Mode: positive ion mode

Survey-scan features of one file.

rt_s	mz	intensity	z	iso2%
1008	382.339	4.9e1	-	-
1008	514.533	4.3e1	-	-
1008	418.336	4.1e1	-	-
1008	621.603	1.6e2	-	-
1008	542.452	1.6e2	-	-
1008	379.305	1.4e2	-	-
1008	445.332	1.4e2	-	-
1008	624.638	1.3e2	-	-
1008	627.537	1.2e2	-	-
1008	851.254	8.0e1	-	-
1008	460.380	7.8e1	-	-
1008	749.545	5.9e1	-	-
1008	458.358	5.3e1	-	-
1008	414.294	4.4e1	-	-
1009	601.514	1.7e2	-	-
1009	662.635	1.6e2	-	-
1009	589.539	1.5e2	-	-
1009	533.478	1.4e2	-	-
1009	657.562	1.4e2	-	-
1009	392.299	1.4e2	-	-
1009	512.412	1.3e2	-	-
1009	599.514	1.3e2	-	-
1009	654.588	1.3e2	-	-
1009	712.622	1.3e2	-	-
1009	688.659	1.2e2	-	-
1009	459.364	1.2e2	-	-
1009	381.319	9.7e1	-	-
1009	623.621	9.7e1	-	-
1009	706.701	9.0e1	-	-
1009	744.581	8.1e1	-	-
1009	741.627	7.5e1	-	-
1009	471.371	7.5e1	-	-
1009	660.499	7.2e1	-	-
1009	472.377	6.6e1	-	-
1009	681.673	5.8e1	-	-
1009	442.432	4.6e1	-	-
1009	758.600	4.3e1	-	-
1009	708.721	3.9e1	-	-
1009	479.427	1.5e2	-	-
1009	423.363	1.1e2	-	-
